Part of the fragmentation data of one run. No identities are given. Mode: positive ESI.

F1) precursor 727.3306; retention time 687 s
158.9643 <425>;
173.0774 <468>;
226.9484 <613>;
305.9733 <344>;
312.2761 <301>;
317.2088 <307>;
320.8619 <441>;
526.9552 <301>;
680.3452 <274>;
685.4324 <812>;
686.4387 <1000>;
686.5145 <269>;
725.4045 <323>;
725.4602 <269>

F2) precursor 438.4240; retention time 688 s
129.0656 <628>;
182.1884 <679>;
198.1967 <641>;
215.2554 <654>;
279.1610 <795>;
284.2874 <705>;
302.9835 <756>;
321.1256 <628>;
371.1637 <1000>;
390.7689 <679>;
396.1524 <821>;
399.4583 <602>;
406.2114 <615>;
435.1819 <577>

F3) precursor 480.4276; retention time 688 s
148.9248 <286>;
155.0968 <281>;
158.9615 <330>;
214.2203 <351>;
228.2270 <730>;
232.1261 <297>;
254.2786 <368>;
256.2581 <443>;
257.2608 <330>;
270.3125 <368>;
342.2682 <286>;
436.4796 <276>;
441.2944 <1000>;
477.3969 <286>

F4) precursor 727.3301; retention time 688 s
217.1131 <211>;
226.9452 <494>;
243.9411 <211>;
250.9584 <243>;
252.8748 <393>;
255.2954 <243>;
294.9366 <231>;
325.1711 <490>;
384.3409 <255>;
430.9203 <215>;
685.4296 <1000>;
686.4368 <563>;
687.4514 <283>;
724.4778 <235>

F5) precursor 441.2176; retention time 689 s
315.1476 <53>;
371.1503 <78>;
373.1418 <46>;
399.2482 <41>;
438.2345 <174>;
438.5009 <1000>;
439.3389 <52>;
439.5040 <614>

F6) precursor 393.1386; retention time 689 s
91.0543 <568>;
150.1241 <487>;
153.1106 <757>;
158.9612 <487>;
226.9541 <852>;
251.0462 <608>;
273.1098 <500>;
305.1515 <825>;
380.0264 <514>;
391.1866 <974>;
391.2373 <487>;
391.2758 <1000>;
391.3105 <703>;
391.3506 <622>

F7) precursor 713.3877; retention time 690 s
158.9642 <325>;
199.0938 <378>;
203.0268 <331>;
226.9487 <457>;
232.9844 <311>;
266.1733 <338>;
379.9139 <351>;
387.2480 <457>;
446.8787 <344>;
514.0432 <397>;
647.3046 <311>;
710.4534 <358>;
711.4205 <1000>;
711.5067 <695>

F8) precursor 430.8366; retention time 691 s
153.0483 <86>;
158.9619 <118>;
226.9497 <1000>;
227.9504 <51>;
228.9585 <53>;
294.9337 <42>;
311.2941 <43>;
362.9212 <43>;
415.2553 <42>;
428.3069 <50>;
429.3171 <261>

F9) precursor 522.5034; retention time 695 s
209.1458 <228>;
270.3118 <1000>;
271.3185 <544>;
320.8607 <342>;
347.2231 <224>;
455.3322 <224>;
456.8579 <228>;
465.5193 <307>;
466.5245 <224>;
480.5033 <263>;
489.3296 <329>;
503.2927 <338>;
519.4576 <281>;
520.5732 <900>

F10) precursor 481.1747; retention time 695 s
254.2777 <353>;
256.2624 <372>;
276.9749 <217>;
282.3153 <203>;
359.6796 <232>;
364.1956 <251>;
433.3323 <415>;
436.4055 <242>;
441.2938 <1000>;
442.3044 <367>;
446.2831 <237>;
478.3253 <246>;
478.5269 <213>;
479.4022 <222>

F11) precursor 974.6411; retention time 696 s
188.0771 <96>;
226.9490 <1000>;
294.9377 <150>;
362.9218 <244>;
455.2686 <121>;
498.9009 <167>;
571.2029 <100>;
613.4779 <123>;
634.8720 <108>;
702.8632 <104>;
770.8519 <229>;
838.8386 <113>;
844.4393 <94>;
971.5417 <96>

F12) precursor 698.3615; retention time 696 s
226.9504 <1000>;
311.2917 <389>;
312.2972 <151>;
316.9644 <148>;
359.2155 <236>;
362.9198 <304>;
428.3623 <148>;
430.9100 <412>;
460.4160 <148>;
561.4412 <205>;
566.8829 <463>;
632.0785 <168>;
695.4848 <156>;
696.6095 <173>

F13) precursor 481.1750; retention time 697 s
97.1023 <464>;
149.0269 <409>;
240.2663 <425>;
254.2834 <709>;
256.2662 <417>;
331.1801 <402>;
343.2115 <536>;
346.7928 <417>;
426.1985 <488>;
441.1817 <433>;
441.2947 <1000>;
464.5191 <496>;
478.2784 <520>;
479.2841 <425>

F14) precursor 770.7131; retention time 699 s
150.1273 <184>;
158.9624 <424>;
226.9493 <1000>;
362.9251 <313>;
430.9121 <436>;
431.9237 <143>;
498.9011 <501>;
566.8847 <646>;
634.8798 <190>;
637.4862 <220>;
702.8605 <154>;
767.4873 <170>;
767.5267 <174>;
768.5577 <147>

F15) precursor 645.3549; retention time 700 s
226.9493 <1000>;
277.1609 <442>;
291.8906 <548>;
300.9618 <433>;
389.2339 <433>;
393.9115 <500>;
440.9466 <510>;
447.9092 <481>;
543.4352 <462>;
575.4156 <462>;
642.9333 <711>;
643.3497 <616>;
643.4592 <442>;
643.5580 <558>

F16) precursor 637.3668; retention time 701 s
158.9623 <396>;
226.9506 <915>;
265.9633 <131>;
283.2666 <137>;
362.9247 <1000>;
401.9358 <146>;
430.9135 <653>;
431.9175 <182>;
498.9029 <285>;
569.3140 <354>;
634.4484 <195>;
635.4131 <173>;
635.4535 <156>;
635.5817 <137>

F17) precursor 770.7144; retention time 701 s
125.1092 <243>;
158.9612 <461>;
226.9504 <1000>;
227.9512 <296>;
294.9408 <255>;
362.9234 <514>;
379.9273 <231>;
387.1440 <206>;
430.9135 <656>;
498.9060 <498>;
566.8797 <211>;
567.8795 <211>;
634.8637 <397>;
701.5300 <206>

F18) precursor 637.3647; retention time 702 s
122.0968 <137>;
123.0748 <134>;
129.9880 <154>;
158.9639 <345>;
160.9759 <142>;
226.9521 <1000>;
271.0801 <157>;
362.9268 <672>;
430.9090 <610>;
431.9188 <171>;
498.9004 <211>;
569.3106 <396>;
570.3222 <205>;
634.4645 <205>

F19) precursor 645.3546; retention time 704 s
226.9549 <1000>;
228.9612 <558>;
319.0911 <433>;
333.8994 <442>;
371.1639 <923>;
399.2816 <462>;
409.7585 <519>;
445.3186 <500>;
508.3066 <519>;
509.1324 <433>;
574.8442 <433>;
642.9276 <875>;
643.4511 <634>;
643.4859 <702>

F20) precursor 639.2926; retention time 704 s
129.9892 <320>;
227.1996 <726>;
265.9633 <431>;
300.9831 <333>;
466.5306 <307>;
469.9320 <346>;
501.2523 <301>;
504.9262 <431>;
565.2667 <320>;
569.3205 <405>;
597.0473 <333>;
607.8846 <301>;
612.4705 <373>;
637.4843 <1000>

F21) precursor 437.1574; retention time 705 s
213.0662 <512>;
245.9378 <430>;
264.9164 <512>;
284.2915 <442>;
300.9684 <430>;
301.1410 <570>;
308.2017 <616>;
320.8716 <605>;
363.2548 <500>;
409.2458 <558>;
434.2747 <453>;
434.7282 <558>;
435.2229 <1000>;
435.2965 <674>

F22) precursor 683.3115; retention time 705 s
206.1012 <556>;
243.9417 <591>;
245.1490 <513>;
284.8655 <496>;
373.9394 <487>;
379.9116 <583>;
386.8738 <478>;
403.2391 <1000>;
613.3382 <696>;
615.3477 <461>;
663.4667 <565>;
679.4171 <496>;
680.8804 <565>;
681.4236 <635>

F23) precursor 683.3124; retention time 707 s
162.9965 <413>;
191.0968 <388>;
226.9477 <744>;
310.9225 <388>;
355.0615 <430>;
401.9416 <421>;
437.2303 <421>;
455.3294 <413>;
543.9090 <430>;
614.1107 <413>;
655.4340 <397>;
674.5210 <397>;
681.4206 <413>;
681.4640 <1000>

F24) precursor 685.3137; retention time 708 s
158.9624 <62>;
181.1269 <70>;
226.9505 <77>;
270.9753 <69>;
316.9940 <59>;
362.9277 <149>;
371.0995 <67>;
379.9294 <58>;
391.1921 <57>;
434.3936 <57>;
625.4786 <88>;
681.4536 <83>;
681.5395 <78>;
683.4340 <1000>

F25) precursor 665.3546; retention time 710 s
158.9635 <627>;
204.1070 <294>;
226.9487 <861>;
228.1278 <289>;
271.0702 <289>;
283.2595 <589>;
311.2939 <739>;
360.1792 <305>;
362.9266 <1000>;
430.9167 <850>;
619.2401 <322>;
663.4388 <506>;
663.4728 <761>;
663.7558 <317>

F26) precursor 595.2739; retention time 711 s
129.9854 <461>;
156.0727 <383>;
173.0907 <492>;
213.0141 <430>;
226.9527 <711>;
252.8713 <711>;
282.3124 <914>;
319.2645 <367>;
336.2515 <430>;
362.9266 <610>;
520.5775 <516>;
525.2801 <1000>;
526.2871 <524>;
531.5151 <406>

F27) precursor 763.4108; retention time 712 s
147.0397 <418>;
226.9526 <1000>;
318.1778 <667>;
339.1768 <283>;
364.0860 <294>;
469.9352 <333>;
472.2759 <350>;
673.4610 <294>;
697.4260 <288>;
759.5137 <413>;
760.5004 <311>;
761.4725 <328>;
761.5763 <283>;
761.8317 <283>

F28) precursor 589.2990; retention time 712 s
157.0885 <375>;
209.0376 <517>;
276.9355 <383>;
311.1079 <1000>;
312.1096 <758>;
353.1215 <375>;
417.3728 <375>;
455.3075 <450>;
458.3014 <375>;
474.9261 <400>;
554.8821 <392>;
556.3689 <483>;
586.4374 <725>;
587.4654 <900>

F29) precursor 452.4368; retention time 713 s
199.0940 <630>;
228.2700 <712>;
229.2730 <603>;
229.9574 <548>;
240.2784 <808>;
254.1425 <959>;
385.1721 <1000>;
403.1931 <644>;
413.2596 <863>;
420.7154 <644>;
423.4134 <576>;
437.4236 <562>;
450.2590 <589>;
450.4828 <616>

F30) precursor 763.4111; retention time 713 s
147.0372 <290>;
226.9483 <1000>;
255.0696 <259>;
318.1769 <399>;
318.2225 <254>;
319.1805 <280>;
387.2133 <249>;
393.1639 <244>;
430.9209 <254>;
496.9285 <238>;
624.2923 <244>;
691.5114 <352>;
759.5871 <352>;
760.5910 <352>

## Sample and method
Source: Cyanobacteria
Mass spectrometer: maXis
Study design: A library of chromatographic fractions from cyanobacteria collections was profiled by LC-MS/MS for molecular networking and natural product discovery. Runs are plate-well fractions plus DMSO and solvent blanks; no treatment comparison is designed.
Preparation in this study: Cyanobacterial extracts fractionated in 96-well plates, analyzed by LC-ESI-qToF MS/MS on a maXis instrument.
Sample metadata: method: LC-ESI-qToF MS/MS, maXis
Project: Cyanobacteria
MassIVE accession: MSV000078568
